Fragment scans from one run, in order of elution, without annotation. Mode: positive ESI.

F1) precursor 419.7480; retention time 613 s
86.095:43 181.028:21 184.073:100 207.068:14 211.024:19 219.069:18 229.041:16 231.038:17 265.066:30 327.215:15 358.172:35 361.165:30 363.158:24 419.748:36

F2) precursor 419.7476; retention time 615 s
86.096:52 124.996:34 163.018:41 184.074:63 184.987:27 199.031:30 211.030:67 223.025:65 227.042:31 229.041:52 358.171:100 361.161:74 363.162:38 419.750:28

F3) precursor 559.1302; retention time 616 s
180.042:5 207.034:5 227.136:6 228.025:6 231.957:5 297.087:6 311.174:5 357.076:8 371.271:6 373.094:10 377.164:6 454.858:5 538.314:5 559.132:100

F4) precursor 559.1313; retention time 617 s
91.058:6 225.046:6 301.065:7 355.828:5 371.100:9 373.107:11 386.004:7 403.761:5 429.050:5 476.321:5 489.688:6 494.005:5 502.334:7 559.135:100

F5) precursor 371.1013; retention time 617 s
214.950:16 265.257:15 267.003:15 267.999:23 285.007:25 286.014:21 313.291:29 321.200:18 331.306:40 332.307:25 349.316:30 355.075:100 355.305:24 359.244:16

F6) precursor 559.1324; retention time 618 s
149.096:11 152.893:9 168.056:9 205.025:8 225.044:14 235.155:9 298.138:9 322.188:9 419.779:12 438.316:9 450.259:9 465.142:10 509.657:10 559.132:100

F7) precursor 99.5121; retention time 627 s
78.998:15 88.004:100 97.009:31 97.119:7 97.999:13

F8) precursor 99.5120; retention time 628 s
88.004:64 88.023:16 89.001:25 97.010:100 98.007:12

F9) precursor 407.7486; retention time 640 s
86.096:57 125.000:27 157.017:24 166.064:19 184.075:100 189.007:31 262.253:46 264.266:23 334.171:27 337.168:80 339.163:42 341.154:17 343.196:19 407.747:26

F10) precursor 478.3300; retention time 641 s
138.074:11 163.015:12 167.035:12 174.992:11 190.984:11 280.947:12 298.032:17 323.124:22 364.184:13 420.245:15 437.226:17 461.252:14 476.317:32 478.327:100

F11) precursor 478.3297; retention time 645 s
86.095:55 93.073:39 125.000:41 129.052:49 163.016:88 189.018:44 271.834:32 337.171:100 408.255:47 419.241:33 419.265:35 434.295:45 475.275:44 476.317:73

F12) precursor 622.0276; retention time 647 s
166.962:4 186.955:4 245.935:4 246.919:7 269.937:7 270.921:5 329.953:4 393.972:6 455.988:3 463.263:4 478.012:3 519.918:4 540.000:12 622.028:100

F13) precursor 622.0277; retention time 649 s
229.925:6 287.947:8 289.936:4 311.941:5 331.956:11 343.169:4 351.967:4 353.990:4 393.979:5 415.973:6 477.989:7 540.003:9 558.030:6 622.031:100

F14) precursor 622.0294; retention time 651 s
94.074:3 186.961:3 249.722:4 250.931:3 269.940:4 289.942:3 291.935:4 316.141:3 331.968:3 455.977:3 477.995:6 540.009:11 557.991:4 622.030:100

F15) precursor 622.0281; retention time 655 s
184.073:6 212.918:6 228.935:5 239.956:4 247.934:7 267.943:4 285.964:4 331.945:4 332.959:4 393.966:12 455.976:5 495.993:5 540.007:6 622.031:100

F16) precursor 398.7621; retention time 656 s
86.098:14 87.101:12 162.115:9 163.013:10 184.077:29 185.073:9 279.155:9 307.141:10 319.198:52 337.208:100 338.216:13 380.273:14 397.252:9 398.761:38

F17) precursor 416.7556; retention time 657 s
83.021:58 125.004:88 140.986:76 185.988:68 206.013:68 226.050:100 256.027:62 272.113:64 278.257:86 301.236:88 319.192:78 321.223:66 349.190:76 357.208:66

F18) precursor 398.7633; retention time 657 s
87.098:13 147.113:13 169.057:13 184.077:14 271.143:13 277.173:24 319.208:21 326.256:20 331.220:19 332.212:13 337.209:100 338.210:32 380.430:13 398.759:23

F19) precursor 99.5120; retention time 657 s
78.998:10 83.997:8 88.005:49 97.009:100 97.979:10

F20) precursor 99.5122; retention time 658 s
79.000:25 79.996:12 83.048:16 83.998:27 88.004:88 89.002:26 93.957:10 97.008:100 98.007:38

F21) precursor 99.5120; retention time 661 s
79.001:11 79.995:11 83.994:6 88.002:44 97.008:100 97.036:11

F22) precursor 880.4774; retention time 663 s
104.107:19 125.003:14 184.073:100 246.910:7 296.919:6 305.980:35 306.979:8 313.287:6 449.199:6 575.497:7 759.576:8 760.554:6 876.673:10 880.481:58

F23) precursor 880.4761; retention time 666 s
102.090:13 104.106:15 125.000:8 163.016:11 184.071:83 305.979:100 306.997:9 314.916:8 575.500:16 759.585:9 760.583:10 780.549:10 878.705:9 880.483:69

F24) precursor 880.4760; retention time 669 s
104.104:16 184.072:100 283.996:7 305.942:12 305.979:67 306.983:8 307.990:10 478.328:7 575.499:11 758.573:15 759.579:9 878.654:8 878.701:8 880.478:47

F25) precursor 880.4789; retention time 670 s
104.107:13 125.000:9 154.944:7 184.073:100 262.081:6 305.981:71 306.986:14 394.176:6 759.564:7 800.528:6 877.699:6 878.480:6 878.708:8 880.480:49

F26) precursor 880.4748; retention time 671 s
94.074:10 184.073:100 185.076:22 303.983:10 305.982:77 306.987:14 307.992:9 478.263:9 758.569:16 759.569:14 870.481:9 876.680:14 878.635:14 880.485:74

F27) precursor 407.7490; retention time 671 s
86.096:27 124.999:18 163.016:13 174.991:11 184.072:34 189.005:12 225.043:11 227.036:11 239.061:13 334.175:16 337.168:100 338.170:26 339.162:24 407.749:30

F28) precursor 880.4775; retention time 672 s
104.107:20 184.073:100 246.908:9 303.985:10 305.980:93 306.981:18 307.979:7 478.332:9 545.268:7 759.574:11 876.688:13 877.687:10 878.723:7 880.477:32

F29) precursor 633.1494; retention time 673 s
239.090:7 268.006:7 286.009:5 288.002:5 299.092:9 301.067:12 343.015:5 357.071:14 372.099:9 373.100:15 375.089:5 468.349:5 619.458:5 633.148:100

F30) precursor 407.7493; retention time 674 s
86.097:23 124.999:19 163.015:10 181.025:15 184.074:47 185.012:14 189.005:10 225.039:11 335.152:8 337.166:100 338.173:19 339.164:36 352.181:9 407.749:28

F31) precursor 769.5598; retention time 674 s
125.001:9 146.982:8 184.073:100 185.078:9 341.303:3 575.502:5 597.490:5 627.535:21 628.536:7 721.476:5 758.573:24 759.575:11 766.574:5 767.583:4

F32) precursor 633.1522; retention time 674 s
184.077:8 193.032:9 208.044:8 217.008:8 224.064:15 225.060:10 228.158:11 285.031:10 288.011:13 356.067:12 372.100:14 478.332:10 630.497:8 633.152:100

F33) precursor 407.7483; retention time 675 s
86.096:35 125.000:22 140.984:17 163.016:26 170.997:22 174.992:13 184.074:70 185.010:17 189.006:15 334.174:19 337.166:100 338.169:20 339.164:48 407.751:37

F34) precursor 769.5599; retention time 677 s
86.096:5 146.983:5 184.073:100 185.076:8 597.483:4 598.484:4 627.535:10 628.548:4 758.572:17 759.577:8 766.570:5 767.577:5

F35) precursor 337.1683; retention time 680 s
96.087:38 140.986:52 153.024:37 155.000:43 170.992:46 188.998:38 192.191:41 199.027:42 203.012:36 247.022:42 295.078:36 333.133:38 335.326:52 337.169:100

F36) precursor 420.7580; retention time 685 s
86.094:61 125.000:75 158.978:32 163.015:34 174.994:38 184.074:80 225.038:37 237.127:37 239.060:41 269.115:32 337.166:100 338.172:47 339.164:77 361.170:45

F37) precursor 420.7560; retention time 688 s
86.096:45 125.000:45 139.005:19 140.987:32 163.017:33 182.031:27 184.073:80 189.004:28 240.100:20 337.170:100 337.668:20 338.169:38 339.165:53 420.751:45

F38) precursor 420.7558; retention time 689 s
125.000:30 163.017:33 169.029:28 174.989:27 184.073:63 184.987:24 191.004:30 239.053:33 337.165:95 338.169:33 339.161:100 358.201:25 391.227:31 420.757:52

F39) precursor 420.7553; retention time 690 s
86.097:21 125.004:25 174.990:29 184.073:100 185.015:19 189.012:18 211.063:20 227.038:22 258.008:18 337.164:77 338.175:24 339.159:36 365.206:18 420.752:42

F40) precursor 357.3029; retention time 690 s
85.098:21 133.978:15 145.025:17 150.059:12 169.191:11 184.035:24 184.073:100 189.001:16 236.232:12 264.269:19 296.981:11 298.843:13 355.123:14 355.176:11

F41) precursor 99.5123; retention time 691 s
78.999:100 88.003:54 88.995:57 93.003:54 97.008:79

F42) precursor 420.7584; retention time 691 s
86.096:27 124.998:16 163.015:36 184.074:36 189.009:17 199.027:11 200.029:11 226.047:14 337.170:100 338.176:12 339.173:29 357.196:15 362.182:11 420.763:36

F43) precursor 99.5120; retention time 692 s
78.999:29 88.004:100 97.011:73 97.987:3 98.004:17

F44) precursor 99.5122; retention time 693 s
79.000:9 88.005:69 89.003:6 97.009:100 98.008:18

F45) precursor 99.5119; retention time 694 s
77.937:14 78.999:25 83.997:13 88.005:32 89.004:19 97.009:100 97.038:17 98.008:25

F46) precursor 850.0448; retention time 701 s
161.140:6 184.073:100 248.916:8 319.934:7 431.947:10 502.333:17 504.347:7 543.956:6 576.509:10 601.517:15 675.984:7 807.940:12 808.003:48 850.050:11

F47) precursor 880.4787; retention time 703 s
86.097:11 146.981:23 184.073:96 185.074:9 186.079:8 284.000:12 303.986:10 305.979:100 306.984:19 502.325:29 600.254:9 878.483:13 878.702:23 880.484:42

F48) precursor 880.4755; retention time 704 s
86.096:11 184.074:100 246.905:9 284.003:11 303.984:7 305.979:99 306.979:16 502.332:9 643.424:8 877.471:8 877.689:8 878.473:16 878.700:12 880.482:43

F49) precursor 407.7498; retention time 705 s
184.051:12 184.076:17 185.074:14 223.097:13 225.039:18 243.052:15 264.275:14 335.126:11 337.168:100 338.178:19 339.160:32 340.177:13 352.187:17 407.749:43

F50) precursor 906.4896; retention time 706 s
104.106:18 174.925:7 176.147:7 184.075:53 268.008:8 283.017:21 288.975:8 305.947:8 305.982:100 306.983:14 502.321:12 637.479:12 780.573:8 906.491:50

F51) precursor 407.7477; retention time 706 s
125.000:29 152.997:13 163.015:26 170.000:14 184.074:100 185.068:12 189.001:14 225.042:14 262.257:18 337.167:81 338.167:22 339.164:22 358.696:13 407.752:13

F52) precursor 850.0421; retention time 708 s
109.101:8 184.073:100 293.981:7 303.809:8 419.257:6 479.337:6 502.329:8 575.501:7 576.022:8 696.997:6 722.397:6 808.005:61 809.008:10 850.050:17

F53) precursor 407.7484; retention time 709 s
86.096:25 142.980:10 163.013:15 182.054:12 184.074:100 189.009:11 191.012:11 239.238:11 263.262:11 264.273:12 335.146:14 337.171:54 339.160:16 405.266:12

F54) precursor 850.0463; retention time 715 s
86.095:7 104.106:6 146.984:6 184.074:100 245.934:5 327.102:5 478.329:5 576.502:5 601.526:8 720.569:5 780.561:5 808.003:65 808.999:10 850.043:11

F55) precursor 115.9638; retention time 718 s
110.956:4 115.964:100

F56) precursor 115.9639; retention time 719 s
92.944:5 115.964:100

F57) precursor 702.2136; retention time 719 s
184.073:100 207.029:17 223.064:38 225.040:32 267.001:12 285.007:16 299.063:36 300.065:22 355.071:46 359.028:17 371.103:45 372.101:21 445.119:26 446.125:15

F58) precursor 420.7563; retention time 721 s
86.095:69 163.016:68 181.021:58 184.071:100 189.008:85 199.024:36 211.025:36 258.002:37 267.092:37 337.170:78 339.172:67 363.179:80 365.183:53 420.759:84

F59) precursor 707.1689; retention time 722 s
105.105:4 124.997:5 184.074:100 186.078:7 299.025:4 299.058:4 425.213:5 534.522:4 579.999:4 703.582:5 704.374:4 704.582:11 705.586:8 707.167:24

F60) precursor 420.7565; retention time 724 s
86.097:42 124.998:33 154.961:20 163.015:39 181.025:33 184.073:59 185.014:31 189.013:24 225.045:22 267.085:23 363.182:100 364.189:19 372.710:23 420.755:28

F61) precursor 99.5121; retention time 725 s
84.959:12 88.005:94 89.000:26 93.058:13 97.010:100 98.007:16

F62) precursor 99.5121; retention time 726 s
78.997:18 88.005:38 97.009:100

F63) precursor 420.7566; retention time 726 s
86.097:25 124.998:25 149.022:19 163.016:44 167.011:19 184.071:100 189.007:30 203.024:31 205.014:20 213.042:17 337.163:19 363.184:67 365.180:45 420.756:20

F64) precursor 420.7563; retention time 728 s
86.097:42 124.999:36 163.018:24 174.989:29 184.071:97 189.007:25 213.038:21 265.070:20 267.091:19 337.168:46 361.164:19 363.185:100 365.179:22 420.752:37

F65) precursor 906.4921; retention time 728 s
104.107:14 146.982:12 184.074:33 210.045:9 246.908:12 283.030:9 284.026:8 303.986:13 305.981:100 306.980:46 307.983:9 588.152:7 904.492:14 906.490:84

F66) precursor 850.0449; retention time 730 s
125.001:6 146.980:6 184.074:100 185.079:11 245.939:4 248.914:4 355.068:5 371.106:6 502.335:5 601.539:5 780.554:6 808.000:48 809.000:8 850.049:11

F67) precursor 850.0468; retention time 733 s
124.998:10 184.074:100 185.078:9 242.004:5 245.938:8 319.935:6 478.334:6 502.328:6 516.709:5 575.511:6 597.142:5 780.541:8 808.002:62 809.007:9

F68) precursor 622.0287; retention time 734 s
160.971:4 227.928:6 267.941:4 290.932:11 331.948:5 387.191:4 391.986:4 393.970:13 457.973:3 475.997:5 477.975:4 539.999:6 618.942:5 622.031:100

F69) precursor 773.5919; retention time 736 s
125.000:5 184.073:100 185.077:12 769.600:10 770.601:9 773.598:4

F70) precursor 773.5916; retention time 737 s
125.001:4 184.074:100 185.076:12 629.548:3 769.592:12 770.601:8 773.589:6

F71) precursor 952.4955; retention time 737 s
146.981:17 184.073:100 206.040:6 239.237:7 305.984:10 623.501:5 624.505:5 780.547:7 781.559:7 784.584:32 785.588:9 806.564:9 807.556:7 906.506:8

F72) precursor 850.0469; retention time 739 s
86.098:5 184.074:100 196.026:3 260.985:3 281.050:3 285.008:4 305.979:4 317.940:3 523.965:4 601.507:6 807.946:4 808.007:36 808.995:9 850.051:5

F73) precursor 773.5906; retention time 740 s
125.000:4 184.073:100 185.076:14 186.077:3 629.546:5 769.598:10 770.594:8 773.589:7

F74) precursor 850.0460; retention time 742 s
166.061:5 184.073:100 207.047:4 227.925:5 245.936:5 256.966:4 262.935:5 299.936:4 435.251:5 721.486:5 807.918:8 807.996:43 809.019:8 850.042:16

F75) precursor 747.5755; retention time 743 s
125.000:5 184.073:100 185.077:7 603.538:16 604.537:6 744.562:5 747.574:10

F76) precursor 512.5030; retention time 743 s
193.090:8 218.124:8 251.135:7 253.980:9 256.266:36 257.268:20 283.264:33 284.269:12 316.964:8 341.311:9 377.180:7 486.949:6 509.257:7 512.508:100

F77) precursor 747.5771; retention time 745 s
125.000:5 184.073:100 185.078:8 603.537:16 604.539:7 743.575:4 744.574:8 747.576:9

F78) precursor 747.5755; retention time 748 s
86.096:3 124.998:5 184.073:100 185.076:11 603.534:9 604.533:3 744.578:4 747.571:9

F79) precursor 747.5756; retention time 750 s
86.095:4 124.999:8 184.073:100 185.076:11 603.538:10 604.541:5 743.577:5 744.577:8 747.572:8

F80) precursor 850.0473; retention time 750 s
124.998:6 146.979:8 184.073:100 248.920:5 429.072:4 502.339:4 629.544:3 675.965:5 790.576:4 807.893:4 808.000:54 808.980:5 847.527:4 850.035:11

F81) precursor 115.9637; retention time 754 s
92.948:11 115.964:100

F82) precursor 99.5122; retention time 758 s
78.996:15 79.998:20 88.003:29 89.001:7 97.010:100 98.007:19

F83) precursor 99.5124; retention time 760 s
82.028:9 84.995:8 88.004:74 88.939:5 88.999:11 92.008:9 97.010:100 97.986:9 98.006:21

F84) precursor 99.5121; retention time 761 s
78.999:25 82.061:3 88.003:45 89.001:12 97.009:100 98.007:49

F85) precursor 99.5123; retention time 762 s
83.998:15 88.004:67 89.001:13 97.009:100 98.006:8

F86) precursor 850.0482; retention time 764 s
124.999:6 146.982:13 184.073:100 248.919:4 297.927:4 305.988:6 513.229:7 575.486:5 601.523:4 673.512:6 731.492:5 808.001:56 847.568:4 850.043:14

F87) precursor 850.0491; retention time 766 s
124.999:18 146.983:14 181.086:6 184.073:100 246.936:6 267.027:6 478.337:7 483.197:7 607.503:6 673.518:17 808.002:60 809.021:7 848.525:8 850.048:13

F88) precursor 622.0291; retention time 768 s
190.904:3 227.924:4 245.934:3 263.947:4 267.939:3 288.927:3 353.958:4 392.049:3 393.972:8 415.971:3 477.993:4 540.012:10 558.014:6 622.033:100

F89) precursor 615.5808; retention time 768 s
121.103:5 151.038:5 152.071:5 173.138:7 211.029:5 227.928:5 257.142:5 285.988:6 292.929:8 337.250:5 368.791:7 447.277:5 613.313:7 615.583:100

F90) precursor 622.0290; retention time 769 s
170.160:4 204.973:11 228.912:4 232.923:4 245.938:10 274.932:5 331.954:7 349.964:4 351.958:5 411.969:4 413.973:4 540.001:9 580.105:4 622.028:100

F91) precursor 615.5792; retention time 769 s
83.086:4 107.966:4 121.102:3 137.064:4 167.070:3 170.999:4 225.061:3 268.937:3 283.957:4 290.929:4 445.772:3 559.474:3 613.333:5 615.580:100

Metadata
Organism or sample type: Homo sapiens
Acquired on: maXis 4G
Preparation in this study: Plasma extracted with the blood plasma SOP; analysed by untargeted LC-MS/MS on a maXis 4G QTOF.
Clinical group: liver cirrhosis
Material: blood plasma
Title: Nobel twin study blood plasma
Tags: blood, serum, twins, NAFLD, Cirrhosis
